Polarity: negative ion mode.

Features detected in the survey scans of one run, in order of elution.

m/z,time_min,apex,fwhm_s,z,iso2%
816.534,17.92,2.5e1,4,-,-
537.712,17.93,6.4e1,9,-,-
521.720,17.93,5.3e1,6,-,-
560.680,17.93,4.8e1,5,-,-
845.533,17.93,4.5e1,4,-,-
659.630,17.93,3.3e1,4,-,-
112.988,17.93,3.0e1,3,-,-
675.648,17.93,3.0e1,6,-,-
447.732,17.93,2.4e1,5,-,-
931.456,17.93,2.1e1,4,-,-
190.873,17.93,2.1e1,5,-,-
435.721,17.94,4.9e1,6,-,-
625.656,17.94,4.6e1,6,-,-
742.571,17.94,4.4e1,6,-,-
375.802,17.94,4.3e1,6,-,-
308.859,17.94,3.2e1,4,-,-
708.604,17.94,2.9e1,3,-,-
523.713,17.94,4.2e1,12,-,-
435.731,17.94,4.2e1,6,-,-
245.806,17.94,3.0e1,4,-,-
554.717,17.95,5.9e1,10,-,-
673.637,17.95,5.4e1,3,-,-
493.719,17.95,3.9e1,5,-,-
701.623,17.95,3.8e1,6,-,-
538.725,17.95,3.6e1,6,-,-
260.867,17.95,3.3e1,4,-,-
786.563,17.95,3.2e1,5,-,-
756.574,17.95,2.8e1,3,-,-
418.794,17.95,2.7e1,4,-,-
215.872,17.95,2.6e1,4,-,-
496.719,17.96,6.4e1,9,-,-
539.719,17.96,4.2e1,4,-,-
817.564,17.96,3.6e1,8,-,-
130.892,17.96,3.5e1,12,-,-
751.582,17.96,2.1e1,4,-,-
118.943,17.96,1.8e1,4,-,-
379.791,17.97,5.8e1,7,-,-
703.634,17.97,5.4e1,6,-,-
730.595,17.97,4.9e1,3,-,-
533.713,17.97,3.6e1,9,-,-
346.790,17.97,3.0e1,8,-,-
742.581,17.97,2.6e1,5,-,-
303.868,17.97,2.4e1,7,-,-
686.614,17.97,2.3e1,5,-,-
305.861,17.98,4.1e1,5,-,-
689.630,17.98,3.5e1,5,-,-
522.715,17.98,3.0e1,6,-,-
101.942,17.98,2.6e1,10,-,-
566.717,17.99,5.1e1,7,-,-
728.629,17.99,4.0e1,4,-,-
655.655,17.99,3.3e1,4,-,-
482.784,17.99,3.2e1,8,-,-
700.627,17.99,3.1e1,4,-,-
188.936,17.99,2.3e1,6,-,-
449.794,17.99,1.4e1,2,-,-
568.714,18.00,5.7e1,5,-,-
788.584,18.00,5.7e1,5,-,-
639.638,18.00,3.2e1,5,-,-
219.875,18.00,2.9e1,7,-,-
697.575,18.00,2.1e1,4,-,-
274.857,18.00,1.8e1,7,-,-
718.634,18.01,3.6e1,5,-,-
416.792,18.01,1.8e1,11,-,-
134.988,18.01,1.5e1,3,-,-
331.810,18.02,2.7e1,4,-,-
816.570,18.02,2.0e1,2,-,-
621.648,18.02,1.9e1,8,-,-
105.935,18.02,1.3e1,6,-,-
582.714,18.03,3.0e1,7,-,-
100.954,18.03,1.7e1,9,-,-
129.938,18.03,1.4e1,3,-,-
527.719,18.04,2.3e1,6,-,-
740.564,18.04,2.0e1,3,-,-
560.677,18.04,2.0e1,7,-,-
564.734,18.04,1.1e1,4,-,-
538.732,18.05,2.2e1,5,-,-
484.774,18.05,2.2e1,5,-,-
847.509,18.05,1.5e1,3,-,-
261.869,18.05,2.8e1,5,-,-
478.726,18.05,2.4e1,2,-,-
756.589,18.05,2.0e1,4,-,-
318.802,18.05,1.5e1,7,-,-
602.657,18.05,1.0e1,5,-,-
743.582,18.06,2.4e1,4,-,-
171.876,18.06,2.3e1,4,-,-
730.588,18.07,3.3e1,2,-,-
145.878,18.07,1.7e1,5,-,-
670.637,18.07,1.7e1,4,-,-
727.599,18.07,1.5e1,6,-,-
674.621,18.07,1.4e1,4,-,-
691.611,18.07,1.3e1,6,-,-
524.697,18.08,2.0e1,6,-,-
849.537,18.08,1.6e1,3,-,-
260.864,18.10,2.2e1,3,-,-
319.809,18.10,2.2e1,5,-,-
129.883,18.10,2.0e1,5,-,-
172.883,18.10,1.9e1,5,-,-
171.880,18.10,1.4e1,5,-,-
950.455,18.10,1.1e1,4,-,-
137.012,18.10,5.4e1,22,-,-
